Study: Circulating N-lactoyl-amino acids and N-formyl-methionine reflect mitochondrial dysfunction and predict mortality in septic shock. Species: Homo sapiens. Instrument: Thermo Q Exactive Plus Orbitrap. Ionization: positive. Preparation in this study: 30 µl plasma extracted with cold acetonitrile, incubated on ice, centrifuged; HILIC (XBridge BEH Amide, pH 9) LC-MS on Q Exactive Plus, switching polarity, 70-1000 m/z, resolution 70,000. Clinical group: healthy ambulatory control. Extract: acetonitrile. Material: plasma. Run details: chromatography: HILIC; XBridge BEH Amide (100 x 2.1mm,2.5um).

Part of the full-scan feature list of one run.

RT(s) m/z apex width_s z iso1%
351 75.556 1.6e5 6 - -
351 308.990 1.4e5 8 - -
352 229.155 5.8e5 7 - -
352 268.853 4.6e5 20 - -
352 251.137 2.9e5 6 - -
352 745.623 1.8e5 33 - -
353 652.015 7.6e5 8 - -
353 693.017 7.0e5 6 - -
353 104.956 5.7e5 18 - -
353 716.977 4.6e5 6 - -
353 828.001 4.4e5 6 - -
353 603.035 3.7e5 5 - -
353 371.020 3.6e5 8 - -
353 880.983 2.9e5 7 - -
354 789.022 8.4e5 6 - -
354 523.097 7.7e5 5 - -
354 687.103 7.6e5 6 - -
354 605.100 7.5e5 5 - -
354 359.091 7.3e5 5 - -
354 377.028 7.0e5 6 - -
354 459.031 6.5e5 7 - -
354 871.026 6.3e5 6 - -
354 734.018 6.2e5 7 - -
354 929.068 6.2e5 6 - -
354 499.989 6.1e5 6 - -
354 207.014 6.0e5 7 - -
354 745.998 5.3e5 6 1 39
354 593.973 5.3e5 9 - -
354 663.995 5.1e5 7 1 67
354 540.991 4.9e5 7 - -
354 634.974 4.2e5 7 - -
354 541.034 4.0e5 7 - -
354 552.971 3.7e5 7 - -
354 611.514 3.6e5 8 - -
354 101.071 3.2e5 5 - -
354 757.979 3.0e5 5 - -
354 640.034 3.0e5 5 - -
354 953.029 2.9e5 6 - -
354 486.488 2.8e5 16 - -
354 722.037 2.7e5 7 - -
354 566.974 2.3e5 6 - -
354 318.987 2.1e5 6 - -
354 687.956 2.0e5 5 - -
355 622.996 7.2e5 6 - -
355 253.015 6.2e5 5 - -
355 269.146 4.9e5 26 - -
355 105.004 4.3e5 22 - -
355 104.980 4.0e5 16 - -
355 400.989 3.0e5 5 - -
355 675.976 3.0e5 7 - -
355 192.037 3.0e5 5 - -
355 582.495 2.5e5 5 - -
355 564.995 2.4e5 7 - -
355 523.951 2.4e5 5 - -
355 648.977 2.2e5 5 - -
355 186.978 2.1e5 20 - -
355 482.992 1.8e5 7 - -
355 388.007 1.8e5 9 - -
355 646.998 1.7e5 5 - -
357 110.071 7.4e5 11 - -
357 269.022 6.3e5 22 - -
357 528.053 4.1e5 8 - -
357 187.010 3.9e5 16 - -
357 511.970 2.4e5 10 - -
357 692.059 2.3e5 6 - -
357 470.010 1.9e5 6 - -
357 688.958 1.6e5 13 - -
358 478.026 7.5e5 6 - -
358 396.023 7.5e5 7 - -
358 337.981 6.6e5 6 - -
358 563.038 6.3e5 7 - -
358 610.055 5.1e5 5 - -
358 446.049 5.0e5 10 - -
358 422.994 4.5e5 7 - -
358 645.041 3.8e5 6 - -
358 850.440 3.6e5 6 - -
358 669.002 3.4e5 5 - -
358 255.986 2.6e5 33 - -
358 304.026 2.3e5 9 - -
359 399.033 8.2e5 7 - -
359 560.029 7.7e5 6 - -
359 257.009 5.7e5 5 - -
359 253.999 5.6e5 10 - -
359 340.991 5.4e5 7 - -
359 642.032 4.6e5 5 - -
359 104.958 4.6e5 24 - -
359 419.983 4.4e5 6 - -
359 504.997 3.2e5 6 - -
359 583.991 2.8e5 6 - -
359 562.984 2.5e5 7 - -
359 104.977 2.3e5 26 - -
360 259.028 7.1e5 8 - -
360 423.034 4.5e5 6 - -
360 505.036 3.2e5 7 - -
360 727.044 2.6e5 7 - -
360 587.039 2.2e5 6 - -
360 179.062 2.0e5 7 - -
361 341.031 7.7e5 9 - -
361 133.061 7.0e5 8 - -
361 444.098 3.4e5 5 - -
361 332.106 2.2e5 5 - -
361 510.950 2.0e5 16 - -
361 87.055 1.6e5 5 - -
362 283.028 7.6e5 5 - -
362 250.102 6.6e5 6 - -
362 109.026 2.4e5 6 - -
362 974.923 2.1e5 15 - -
362 575.412 1.8e5 17 - -
363 87.977 6.5e5 36 - -
363 365.031 4.3e5 5 - -
363 698.416 3.0e5 16 - -
363 482.906 2.5e5 17 - -
363 128.962 2.1e5 23 - -
363 692.854 1.8e5 9 - -
365 105.028 6.2e5 25 - -
365 214.056 3.4e5 10 - -
365 128.960 3.3e5 23 - -
365 129.002 2.2e5 24 - -
365 460.015 2.1e5 6 - -
365 178.009 2.0e5 10 - -
365 199.990 1.9e5 9 - -
365 751.399 1.9e5 6 - -
365 721.876 1.7e5 18 - -
365 648.891 1.7e5 11 - -
365 266.923 1.6e5 8 - -
365 149.023 1.5e5 9 - -
365 733.855 1.4e5 10 - -
365 78.956 1.3e5 8 - -
366 159.076 7.8e5 6 - -
366 656.913 7.6e5 18 - -
366 627.891 7.5e5 6 - -
366 148.060 6.6e5 6 - -
366 170.092 6.4e5 8 - -
366 296.009 6.1e5 6 - -
366 466.076 5.6e5 8 - -
366 791.898 4.4e5 18 2 49
366 630.082 4.3e5 7 - -
366 422.885 3.9e5 18 - -
366 545.889 3.6e5 18 - -
366 548.079 3.3e5 7 - -
366 463.887 2.6e5 15 - -
366 903.423 2.1e5 13 - -
366 144.982 1.3e5 6 - -
367 140.068 5.0e5 14 - -
368 738.916 7.9e5 20 - -
368 504.887 7.1e5 11 - -
368 533.908 6.8e5 18 - -
368 264.118 5.9e5 5 - -
368 147.022 5.9e5 36 - -
368 182.115 5.4e5 6 - -
368 105.004 4.8e5 9 - -
368 885.881 2.7e5 14 - -
368 803.879 2.7e5 16 - -
368 400.903 2.6e5 20 - -
368 780.920 1.6e5 10 - -
368 628.393 1.5e5 6 - -
369 861.921 7.2e5 20 - -
369 438.916 7.1e5 21 - -
369 492.907 6.8e5 14 2 33
369 709.895 5.5e5 15 - -
369 460.924 5.4e5 20 - -
369 542.927 3.8e5 18 - -
369 226.999 3.7e5 8 - -
369 821.420 3.6e5 7 - -
369 604.433 3.6e5 10 2 64
369 356.913 3.4e5 21 - -
369 340.882 3.4e5 20 - -
369 269.026 3.1e5 21 - -
369 844.880 3.0e5 15 - -
369 967.885 2.6e5 10 - -
369 926.882 2.4e5 16 - -
369 481.916 2.4e5 15 - -
369 639.873 2.2e5 15 - -
369 434.984 2.2e5 8 - -
369 915.403 2.1e5 10 - -
369 706.932 2.0e5 16 - -
369 442.950 1.8e5 14 - -
369 897.861 1.8e5 7 - -
369 246.951 1.8e5 8 - -
369 105.042 1.6e5 26 - -
369 730.893 1.6e5 14 - -
370 574.910 6.5e5 18 - -
370 458.969 6.0e5 14 - -
370 278.944 3.8e5 10 - -
370 212.972 3.1e5 34 - -
370 762.877 2.3e5 15 - -
370 169.980 2.2e5 31 - -
370 268.935 2.1e5 17 - -
372 633.453 8.3e5 21 2 48
372 172.980 7.1e5 34 - -
372 902.922 5.9e5 18 - -
372 646.911 5.6e5 22 - -
372 914.903 5.4e5 18 - -
372 984.925 5.3e5 18 - -
372 105.005 5.1e5 8 - -
372 943.924 4.8e5 10 2 62
372 727.437 4.6e5 16 2 134
372 728.914 4.4e5 18 - -
372 269.048 3.9e5 15 - -
372 186.912 3.0e5 14 - -
372 268.945 2.7e5 7 - -
372 187.025 2.6e5 23 - -
372 766.928 2.5e5 18 - -
372 360.946 2.5e5 9 - -
372 973.446 2.5e5 15 2 97
372 415.958 2.4e5 23 - -
372 833.401 2.3e5 15 2 108
372 128.905 2.2e5 18 - -
372 187.016 1.4e5 15 - -
372 80.768 1.3e5 7 - -
373 90.977 8.1e5 36 - -
373 826.481 6.9e5 7 - -
373 742.967 5.6e5 10 - -
373 686.435 4.4e5 13 - -
373 937.003 4.2e5 6 - -
373 768.439 4.2e5 22 2 49
373 251.983 3.9e5 10 - -
373 294.938 3.5e5 25 - -
373 850.441 3.5e5 9 2 56
373 333.956 3.3e5 30 - -
373 873.901 3.2e5 17 - -
373 563.431 3.2e5 20 - -
373 187.009 2.9e5 10 - -
373 616.413 2.4e5 15 - -
373 524.952 2.2e5 32 - -
373 128.970 1.9e5 18 - -
373 520.944 1.8e5 13 - -
373 788.934 1.8e5 13 - -
373 96.329 1.5e5 6 - -
373 128.937 1.4e5 18 - -
373 106.971 1.3e5 21 - -
374 551.451 8.5e5 7 - -
374 732.497 8.5e5 5 - -
374 691.496 8.4e5 7 - -
374 75.444 8.3e5 8 - -
374 960.964 8.0e5 7 - -
374 615.912 7.8e5 16 - -
374 674.455 7.7e5 17 - -
374 270.977 7.3e5 34 - -
374 510.449 7.1e5 10 - -
374 785.479 6.8e5 8 - -
374 520.919 6.4e5 17 - -
374 820.919 6.4e5 17 - -
374 720.014 6.4e5 6 - -
374 78.107 5.8e5 8 - -
374 896.001 5.1e5 6 2 57
374 84.556 4.5e5 6 - -
374 582.994 3.9e5 8 - -
374 469.448 3.9e5 20 - -
374 780.419 3.8e5 6 - -
374 486.488 3.7e5 6 - -
374 978.004 3.6e5 8 - -
374 564.909 3.5e5 11 - -
374 989.984 3.4e5 8 - -
374 949.484 3.2e5 8 - -
374 657.415 2.7e5 15 - -
374 187.023 2.2e5 8 - -
374 123.003 2.1e5 13 - -
374 575.977 2.0e5 10 - -
374 354.009 1.8e5 29 - -
374 71.657 1.6e5 16 - -
374 812.898 1.4e5 8 - -
374 77.969 1.4e5 9 - -
374 75.556 1.3e5 5 - -
375 336.986 8.4e5 33 - -
375 228.022 8.2e5 10 - -
375 715.457 8.0e5 10 - -
375 813.999 7.9e5 8 1 26
375 518.966 7.3e5 21 - -
375 592.452 7.3e5 10 2 44
375 602.922 7.0e5 20 - -
375 809.440 7.0e5 5 2 85
375 867.482 7.0e5 7 - -
375 756.458 6.4e5 9 - -
375 638.011 5.8e5 5 - -
375 920.464 5.0e5 7 - -
375 522.430 4.9e5 9 - -
375 879.462 4.7e5 6 - -
375 645.434 4.5e5 13 - -
375 884.020 4.4e5 7 2 81
375 684.925 4.3e5 10 - -
375 966.024 4.3e5 6 - -
375 439.925 4.1e5 20 - -
375 932.445 3.8e5 8 2 83
375 679.514 3.7e5 3 - -
375 436.012 3.6e5 9 - -
375 814.499 3.6e5 7 2 58
375 810.916 3.5e5 21 - -
375 624.930 3.4e5 11 - -
375 955.903 3.3e5 14 - -
375 761.517 3.2e5 6 - -
375 891.442 3.1e5 6 2 160
375 481.428 3.0e5 18 - -
375 555.000 2.9e5 29 - -
375 950.960 2.9e5 30 - -
375 862.422 2.8e5 5 - -
375 756.959 2.6e5 18 - -
375 739.417 2.6e5 18 - -
375 747.000 2.5e5 8 - -
375 308.990 2.4e5 9 - -
375 600.017 2.4e5 7 - -
375 638.513 2.0e5 7 - -
375 87.749 2.0e5 9 - -
375 108.249 1.8e5 32 - -
375 252.953 1.6e5 13 - -
375 89.880 1.2e5 6 - -
375 490.961 1.1e5 5 - -
376 377.946 1.6e5 9 - -
377 446.845 2.3e5 6 - -
377 225.034 2.0e5 5 - -
378 568.980 6.2e5 3 - -
378 244.079 4.6e5 3 - -
378 592.940 2.5e5 3 - -
378 318.900 2.5e5 15 - -
378 546.998 2.3e5 3 - -
378 526.968 2.0e5 8 - -
378 296.918 2.0e5 12 - -
378 654.940 1.9e5 5 - -
378 652.961 1.6e5 3 - -
378 78.956 1.3e5 14 - -
378 716.940 1.2e5 3 - -
380 717.054 8.2e5 6 1 51
380 739.036 6.7e5 4 - -
380 365.105 6.5e5 6 1 18
380 151.048 4.7e5 6 - -
380 192.074 2.5e5 5 - -
380 548.977 2.4e5 5 - -
380 779.028 2.3e5 4 1 35
380 396.987 1.8e5 6 - -
380 823.018 1.4e5 4 - -
380 247.004 1.2e5 4 - -
380 696.989 1.1e5 4 - -
380 78.765 1.0e5 5 - -
380 845.000 9.2e4 5 - -
380 239.136 7.3e4 6 - -
380 84.261 6.8e4 5 - -
381 155.043 4.5e5 5 - -
381 152.032 3.0e5 6 - -
381 165.051 2.8e5 10 1 8
381 353.023 2.7e5 6 - -
381 375.005 2.2e5 6 - -
381 95.060 1.4e5 15 - -
381 214.059 1.4e5 7 - -
381 285.069 1.2e5 5 - -
381 370.999 9.0e4 6 - -
381 331.111 8.4e4 5 - -
381 263.056 7.8e4 5 - -
381 367.991 7.6e4 7 - -
381 259.061 7.0e4 6 - -
381 288.087 6.4e4 12 - -
381 158.092 4.7e4 6 - -
382 176.103 6.0e5 8 1 6
382 122.081 3.4e5 5 - -
382 217.155 2.6e5 6 - -
382 185.032 2.1e5 10 - -
382 143.082 1.8e5 21 - -
382 359.124 1.6e5 16 - -
382 146.118 1.4e5 13 - -
382 318.129 1.3e5 18 - -
382 81.045 1.1e5 21 - -
382 109.060 1.1e5 20 - -
382 90.091 1.0e5 23 - -
382 324.149 1.0e5 18 - -
382 227.064 8.6e4 5 - -
382 263.087 7.9e4 6 - -
382 375.139 7.4e4 6 - -
382 337.131 6.9e4 5 - -
382 258.110 6.1e4 7 - -
382 381.079 6.0e4 6 - -
382 179.056 5.1e4 8 - -
382 501.198 3.8e4 10 - -
382 206.067 3.3e4 17 - -
383 392.116 2.3e5 11 - -
383 86.096 9.8e4 21 - -
383 249.119 8.9e4 6 - -
383 93.045 7.4e4 12 - -
383 116.107 5.6e4 18 - -
383 109.076 4.3e4 15 - -
383 572.235 3.3e4 9 - -
384 263.124 3.0e5 7 - -
384 82.052 5.8e4 12 - -
384 111.068 3.0e4 7 - -
386 257.074 5.1e5 12 1 8
386 194.033 2.6e5 12 - -
386 279.056 2.1e5 7 - -
386 157.074 1.8e5 12 - -
386 257.062 1.5e5 9 - -
386 156.070 1.2e5 11 - -
386 395.117 1.1e5 10 - -
386 156.082 9.7e4 12 - -
386 153.158 9.3e4 20 - -
386 430.161 8.0e4 12 - -
386 279.044 5.8e4 6 - -
386 112.087 5.1e4 13 - -
386 232.129 4.8e4 5 - -
386 532.215 4.6e4 9 - -
386 156.086 4.1e4 9 - -
386 245.113 4.0e4 6 - -
386 122.096 3.0e4 16 - -
386 96.056 2.9e4 14 - -
